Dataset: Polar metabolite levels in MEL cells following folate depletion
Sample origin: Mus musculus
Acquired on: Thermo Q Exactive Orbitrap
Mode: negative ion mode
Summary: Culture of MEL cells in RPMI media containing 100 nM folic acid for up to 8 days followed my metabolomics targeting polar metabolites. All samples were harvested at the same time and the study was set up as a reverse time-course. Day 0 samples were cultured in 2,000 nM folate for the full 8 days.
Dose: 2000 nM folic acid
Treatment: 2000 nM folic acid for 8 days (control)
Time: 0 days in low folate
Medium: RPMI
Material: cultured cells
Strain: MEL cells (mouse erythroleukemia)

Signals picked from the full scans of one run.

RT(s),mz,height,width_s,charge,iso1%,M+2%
738,159.067,6.1e4,209,-,-,-
738,138.981,5.8e4,16,-,-,-
738,154.999,5.7e4,40,-,-,-
738,142.981,4.4e4,14,-,-,-
738,90.028,3.3e4,9,-,-,-
738,221.083,3.2e4,40,-,-,-
740,212.990,5.8e5,16,1,12,15
740,217.017,3.4e5,19,-,-,-
740,213.002,2.3e5,19,-,-,-
740,228.967,1.4e5,14,-,-,-
740,216.021,1.0e5,14,-,-,-
740,421.469,8.3e4,9,-,-,-
740,374.043,7.5e4,19,-,-,-
740,156.067,5.6e4,208,-,-,-
740,281.481,5.6e4,9,-,-,-
740,310.970,5.2e4,12,-,-,-
740,203.835,5.0e4,49,-,-,-
740,244.060,4.7e4,26,-,-,-
742,191.029,5.1e5,23,-,-,-
742,191.013,4.6e5,16,-,-,-
742,246.978,2.3e5,16,-,-,-
742,231.000,2.3e5,16,-,-,-
742,519.925,2.2e5,12,-,-,-
742,537.936,2.2e5,16,-,-,-
742,191.009,2.0e5,21,-,-,-
742,252.469,2.0e5,16,2,16,-
742,260.475,1.9e5,14,-,-,-
742,191.109,1.9e5,16,-,-,-
742,191.091,1.6e5,14,-,-,-
742,503.961,1.5e5,10,-,-,-
742,266.947,1.4e5,19,-,-,-
742,259.459,1.4e5,14,-,-,-
742,191.006,1.2e5,7,-,-,-
742,240.486,8.6e4,12,-,-,-
742,143.072,7.8e4,148,-,-,-
742,521.959,6.4e4,14,-,-,-
742,250.987,6.3e4,21,-,-,-
742,146.025,5.7e4,75,-,-,-
742,534.901,5.5e4,12,-,-,-
742,173.083,4.8e4,122,-,-,-
742,126.989,4.0e4,14,-,-,-
742,72.970,4.0e4,196,-,-,-
742,110.036,3.1e4,14,-,-,-
742,168.013,3.0e4,278,-,-,-
742,118.051,2.9e4,23,-,-,-
742,169.000,2.8e4,9,-,-,-
742,501.444,2.6e4,7,-,-,-
743,500.952,3.1e4,5,-,-,-
745,183.997,2.9e5,14,-,-,-
745,365.038,1.9e5,21,-,-,-
745,450.950,1.6e5,16,-,-,-
745,205.036,1.3e5,19,-,-,-
745,190.948,1.1e5,16,-,-,-
745,322.046,8.3e4,30,-,-,-
745,541.908,6.3e4,19,-,-,-
745,462.068,6.2e4,14,-,-,-
745,196.867,4.0e4,47,-,-,-
745,118.952,2.3e4,19,-,-,-
747,371.976,3.4e5,26,-,-,-
747,230.530,8.8e4,14,-,-,-
747,185.083,5.9e4,229,-,-,-
747,141.020,3.0e4,14,-,-,-
747,626.056,3.0e4,12,-,-,-
747,133.087,2.9e4,28,-,-,-
747,297.048,2.3e4,12,-,-,-
749,301.532,2.3e5,12,-,-,-
749,500.973,7.1e4,28,-,-,-
749,308.979,5.5e4,45,-,-,-
749,125.025,5.2e4,26,-,-,-
749,174.948,3.7e4,23,-,-,-
752,199.002,4.2e4,14,-,-,-
754,191.110,7.9e4,16,-,-,-
754,223.799,5.9e4,49,-,-,-
754,166.015,5.1e4,60,-,-,-
754,211.098,3.6e4,28,-,-,-
754,184.969,2.5e4,23,-,-,-
756,367.053,2.7e5,55,1,16,-
756,399.012,1.6e5,19,-,-,-
756,116.036,1.1e5,385,-,-,-
756,319.032,8.8e4,21,-,-,-
756,210.973,6.3e4,84,-,-,-
756,191.092,6.2e4,14,-,-,-
756,205.833,4.8e4,86,-,-,-
756,385.064,4.6e4,47,-,-,-
756,191.038,4.3e4,9,-,-,-
756,220.179,3.0e4,9,-,-,-
756,278.003,2.3e4,12,-,-,-
759,177.029,9.2e4,84,-,-,-
759,175.033,4.3e4,16,-,-,-
759,147.067,4.2e4,95,-,-,-
759,136.863,3.4e4,23,-,-,-
759,175.062,3.2e4,66,-,-,-
759,132.031,2.7e4,33,-,-,-
759,100.004,2.4e4,12,-,-,-
761,98.967,2.5e5,211,-,-,-
761,429.022,6.3e4,21,-,-,-
761,119.035,6.2e4,145,-,-,-
761,221.155,3.5e4,49,-,-,-
761,402.274,2.9e4,16,-,-,-
761,164.036,2.7e4,9,-,-,-
761,172.099,2.7e4,12,-,-,-
761,173.046,2.6e4,96,-,-,-
763,105.936,1.9e5,240,-,-,-
763,132.868,1.4e5,26,-,-,-
763,258.922,1.2e5,256,-,-,-
763,422.089,5.7e4,16,-,-,-
763,131.083,5.3e4,19,-,-,-
763,221.801,4.4e4,26,-,-,-
763,150.939,4.2e4,117,-,-,-
763,242.962,3.4e4,212,-,-,-
763,248.974,2.5e4,21,-,-,-
763,235.122,2.5e4,19,-,-,-
766,247.010,2.3e5,16,-,-,-
766,125.901,2.1e5,121,-,-,-
766,191.030,1.1e5,23,-,-,-
766,107.934,9.9e4,219,-,-,-
766,351.058,9.1e4,28,-,-,-
766,134.866,6.8e4,30,-,-,-
766,288.951,5.2e4,91,-,-,-
766,253.003,4.3e4,33,-,-,-
766,148.034,4.1e4,75,-,-,-
766,309.173,3.4e4,16,-,-,-
766,164.984,3.3e4,23,-,-,-
766,194.869,3.1e4,129,-,-,-
766,256.891,2.9e4,21,-,-,-
766,208.987,2.5e4,14,-,-,-
768,225.797,3.1e4,21,-,-,-
768,238.128,2.9e4,21,-,-,-
768,252.055,2.6e4,9,-,-,-
770,349.043,4.3e5,16,1,12,-
770,85.030,4.3e5,19,-,-,-
770,276.984,1.8e5,16,-,-,-
770,73.030,6.2e4,26,-,-,-
770,275.987,4.7e4,14,-,-,-
770,410.916,2.9e4,30,-,-,-
770,262.908,2.4e4,26,-,-,-
773,117.020,2.9e5,43,-,-,-
773,83.014,1.1e5,23,-,-,-
773,154.966,1.1e5,19,-,-,-
773,354.962,8.8e4,16,-,-,-
773,295.886,4.7e4,19,-,-,-
773,169.088,3.4e4,27,-,-,-
773,201.114,3.4e4,228,-,-,-
773,72.993,2.8e4,37,-,-,-
773,156.031,2.4e4,21,-,-,-
773,353.966,2.3e4,9,-,-,-
775,524.985,3.4e5,17,1,14,-
775,96.978,1.5e5,12,-,-,-
775,338.050,1.4e5,16,-,-,-
775,546.953,1.0e5,19,-,-,-
775,173.119,2.7e4,23,-,-,-
775,229.013,2.7e4,51,-,-,-
775,286.920,2.5e4,16,-,-,-
775,113.061,2.5e4,117,-,-,-
775,122.033,2.3e4,218,-,-,-
777,356.977,6.8e4,51,-,-,-
777,261.989,5.5e4,11,-,-,-
777,100.004,3.6e4,18,-,-,-
777,153.997,3.4e4,19,-,-,-
777,154.052,2.7e4,14,-,-,-
777,169.062,2.6e4,19,-,-,-
777,281.053,2.4e4,12,-,-,-
777,296.991,2.3e4,11,-,-,-
780,197.987,3.0e5,24,1,11,-
780,388.946,2.0e5,44,-,-,-
780,272.472,1.4e5,16,2,35,-
780,191.029,1.2e5,13,-,-,-
780,138.988,3.6e4,311,-,-,-
780,326.044,3.5e4,11,-,-,-
780,390.117,3.5e4,11,-,-,-
780,383.048,3.2e4,30,-,-,-
780,118.999,3.1e4,21,-,-,-
780,141.093,2.5e4,16,-,-,-
782,559.933,5.8e5,16,1,12,-
782,133.015,2.7e5,53,-,-,-
782,581.915,1.7e5,19,1,16,-
782,220.505,1.5e5,17,-,-,-
782,279.462,1.3e5,14,-,-,-
782,532.970,1.0e5,11,-,-,-
782,574.909,9.3e4,12,-,-,-
782,278.999,8.3e4,55,-,-,-
782,540.958,7.9e4,11,-,-,-
782,562.934,6.2e4,19,-,-,-
782,307.081,5.1e4,27,-,-,-
782,463.987,3.9e4,11,-,-,-
782,190.931,3.6e4,17,-,-,-
782,533.470,3.2e4,8,-,-,-
782,445.019,2.8e4,13,-,-,-
782,219.052,2.7e4,27,-,-,-
782,547.956,2.4e4,8,-,-,-
783,362.052,2.8e5,20,1,11,-
783,78.959,2.1e5,20,-,-,-
783,370.022,8.8e4,15,-,-,-
783,565.935,8.4e4,17,1,27,-
783,551.945,5.7e4,12,2,55,-
783,112.041,5.1e4,76,-,-,-
783,286.950,4.5e4,14,-,-,-
783,157.051,4.3e4,108,-,-,-
783,174.948,4.2e4,32,-,-,-
783,158.926,3.3e4,17,-,-,-
783,277.057,2.8e4,16,-,-,-
783,227.093,2.7e4,165,-,-,-
783,212.003,2.6e4,81,-,-,-
783,112.052,2.3e4,109,-,-,-
785,170.998,5.3e4,165,-,-,-
785,289.011,5.2e4,13,-,-,-
785,570.924,3.5e4,12,-,-,-
785,440.073,3.4e4,14,-,-,-
785,164.985,3.0e4,122,-,-,-
785,180.522,2.7e4,16,-,-,-
785,134.962,2.6e4,118,-,-,-
786,579.030,4.6e5,14,1,18,6
786,191.031,6.7e4,26,-,-,-
786,235.171,5.3e4,292,-,-,-
786,336.328,3.6e4,49,-,-,-
786,260.489,3.1e4,19,-,-,-
786,601.012,2.9e4,10,-,-,-
786,374.969,2.3e4,13,-,-,-
788,244.047,6.0e4,13,-,-,-
788,603.897,3.5e4,26,-,-,-
788,376.101,3.3e4,14,-,-,-
789,269.249,3.5e4,227,-,-,-
789,259.047,3.1e4,23,-,-,-
789,323.030,3.0e4,10,-,-,-
789,496.990,2.9e4,27,-,-,-
791,116.983,4.0e5,24,-,-,-
791,136.965,2.8e5,6,-,-,-
791,386.931,5.5e4,15,-,-,-
791,326.189,3.6e4,225,-,-,-
791,323.063,3.2e4,15,-,-,-
791,241.966,2.6e4,74,-,-,-
791,130.999,2.3e4,68,-,-,-
792,158.994,3.5e4,24,-,-,-
792,172.099,2.4e4,219,-,-,-
794,174.018,3.4e5,106,-,-,-
794,314.909,4.2e4,15,-,-,-
794,312.173,3.0e4,137,-,-,-
794,261.133,2.6e4,185,-,-,-
794,205.160,2.5e4,131,-,-,-
795,136.965,4.3e5,7,-,-,-
795,475.051,8.4e4,12,-,-,-
795,312.997,6.1e4,12,-,-,-
795,154.976,5.6e4,30,-,-,-
795,497.974,4.3e4,18,-,-,-
795,130.015,2.8e4,49,-,-,-
795,176.936,2.6e4,38,-,-,-
797,361.043,7.9e4,15,-,-,-
797,240.872,5.2e4,27,-,-,-
797,234.873,3.0e4,30,-,-,-
797,185.112,2.4e4,116,-,-,-
798,175.033,3.5e4,33,-,-,-
798,242.874,2.5e4,24,-,-,-
801,94.993,2.2e5,127,-,-,-
801,237.872,3.4e4,19,-,-,-
801,175.017,3.4e4,21,-,-,-
803,207.013,3.2e4,178,-,-,-
803,238.871,3.2e4,24,-,-,-
803,205.000,2.5e4,16,-,-,-
806,226.182,3.0e4,236,-,-,-
806,175.017,2.9e4,18,-,-,-
807,235.122,3.0e4,56,-,-,-
809,142.999,1.0e5,31,-,-,-
809,366.516,3.3e4,30,-,-,-
812,228.933,5.0e4,57,-,-,-
812,279.471,3.0e4,24,-,-,-
812,328.881,2.7e4,58,-,-,-
813,128.036,5.2e5,9,-,-,-
815,537.980,5.6e4,21,-,-,-
815,210.932,4.3e4,64,-,-,-
816,117.020,2.4e5,15,1,6,-
816,238.890,2.8e4,67,-,-,-
818,132.868,2.4e5,39,-,-,-
818,226.997,1.9e5,70,-,-,-
818,134.866,1.4e5,34,-,-,-
818,347.027,1.1e5,28,-,-,-
818,136.864,6.4e4,37,-,-,-
818,223.799,5.0e4,42,-,-,-
818,194.941,2.5e4,73,-,-,-
818,216.831,2.4e4,55,-,-,-
819,84.009,5.7e5,28,-,-,-
821,208.935,9.1e4,163,-,-,-
821,162.961,2.8e4,52,-,-,-
822,254.016,4.9e5,104,1,7,-
822,228.994,5.9e4,64,-,-,-
822,238.021,5.3e4,64,-,-,-
822,170.083,3.3e4,205,-,-,-
824,145.099,8.5e4,19,-,-,-
825,94.979,6.9e4,13,-,-,-
827,153.113,2.4e5,19,-,-,-
827,127.004,1.1e5,24,-,-,-
827,298.915,5.0e4,61,-,-,-
827,204.914,4.5e4,60,-,-,-
827,277.146,3.1e4,243,-,-,-
828,221.801,3.2e4,46,-,-,-
830,188.940,8.8e4,66,-,-,-
830,516.969,5.5e4,24,-,-,-
830,203.835,3.4e4,39,-,-,-
830,196.867,3.0e4,69,-,-,-
831,209.010,4.1e4,15,-,-,-
833,244.907,2.4e4,55,-,-,-
834,222.916,1.2e5,63,-,-,-
834,555.992,4.1e4,22,-,-,-
836,256.891,4.5e4,54,-,-,-
836,206.951,2.6e4,75,-,-,-
837,262.908,5.1e4,58,-,-,-
837,320.897,3.7e4,58,-,-,-
837,139.027,3.7e4,19,-,-,-
839,314.888,2.9e4,64,-,-,-
840,220.937,3.9e4,60,-,-,-
843,112.936,2.3e4,128,-,-,-
845,175.032,2.8e4,25,-,-,-
845,239.060,2.4e4,199,-,-,-
846,136.965,4.9e4,32,-,-,-
848,407.006,3.0e4,10,-,-,-
848,341.045,2.4e4,37,-,-,-
849,128.036,5.6e5,9,-,-,-
849,105.020,2.2e5,37,-,-,-
849,175.033,3.5e4,28,-,-,-
849,187.062,3.3e4,49,-,-,-
849,158.127,2.7e4,120,-,-,-
849,310.903,2.4e4,104,-,-,-
851,289.021,3.2e5,16,1,13,-
851,188.021,3.3e4,26,-,-,-
852,130.088,1.9e5,53,-,-,-
852,232.925,1.4e5,61,-,-,-
852,556.976,7.6e4,18,-,-,-
852,163.025,6.0e4,109,-,-,-
852,197.959,4.3e4,275,-,-,-
852,288.968,4.2e4,18,-,-,-
852,269.055,3.8e4,29,-,-,-
852,293.064,3.8e4,29,-,-,-
852,336.900,3.8e4,176,-,-,-
852,211.098,3.7e4,93,-,-,-
852,233.925,2.8e4,40,-,-,-
854,76.970,2.5e5,77,-,-,-
854,117.020,2.4e5,49,-,-,-
854,174.955,1.0e5,43,-,-,-
854,301.052,5.5e4,35,-,-,-
854,335.028,5.2e4,41,-,-,-
854,257.088,4.2e4,25,-,-,-
854,279.070,3.9e4,29,-,-,-
854,347.071,3.1e4,19,-,-,-
854,277.984,2.9e4,13,-,-,-
854,163.113,2.6e4,104,-,-,-
854,85.013,2.6e4,98,-,-,-
854,248.974,2.6e4,109,-,-,-
855,293.177,4.5e5,526,1,24,-
855,173.097,1.0e5,10,-,-,-
855,169.099,7.2e4,277,-,-,-
855,173.093,3.7e4,7,-,-,-
855,401.000,3.3e4,40,-,-,-
855,164.036,2.9e4,124,-,-,-
855,132.031,2.5e4,32,-,-,-
855,182.116,2.3e4,19,-,-,-
856,391.181,1.0e5,20,-,-,-
856,295.035,9.4e4,31,-,-,-
856,116.940,5.2e4,220,-,-,-
856,407.146,4.7e4,20,-,-,-
856,190.036,4.4e4,101,-,-,-
856,213.079,2.8e4,130,-,-,-
856,325.167,2.7e4,62,-,-,-
856,237.078,2.6e4,64,-,-,-
856,475.164,2.6e4,10,-,-,-
856,559.278,2.5e4,12,-,-,-
858,147.030,5.3e5,111,-,-,-
858,369.200,4.8e5,18,1,13,-
858,123.902,4.0e5,77,-,-,-
858,347.218,3.6e5,16,1,11,-
858,229.063,2.9e5,25,1,7,10
858,174.102,2.2e5,22,-,-,-
858,154.948,1.9e5,47,-,-,-
858,156.078,1.9e5,22,-,-,-
858,198.955,1.6e5,412,-,-,-
858,521.329,1.4e5,13,1,21,-
858,173.958,1.4e5,50,1,22,-
858,235.080,1.4e5,32,-,-,-
858,211.061,8.3e4,25,-,-,-
858,385.164,6.8e4,18,-,-,-
858,114.936,6.0e4,7,-,-,-
858,208.986,4.8e4,29,-,-,-
858,271.082,4.1e4,28,-,-,-
858,239.141,4.1e4,369,-,-,-
858,407.051,3.6e4,22,-,-,-
858,531.338,3.5e4,16,-,-,-
858,695.445,2.9e4,7,-,-,-
858,209.082,2.7e4,23,-,-,-
858,543.311,2.6e4,15,-,-,-
858,457.152,2.4e4,49,-,-,-
858,111.045,2.3e4,55,-,-,-
859,178.060,1.0e5,26,-,-,-
859,258.083,7.8e4,23,-,-,-
859,379.208,6.9e4,19,-,-,-
859,127.999,3.6e4,29,-,-,-
859,175.017,3.6e4,29,-,-,-
859,581.263,3.5e4,25,-,-,-
859,373.068,3.0e4,25,-,-,-
859,329.073,2.3e4,31,-,-,-
861,138.094,8.5e4,23,-,-,-
861,205.095,7.1e4,26,-,-,-
861,357.226,5.7e4,15,-,-,-
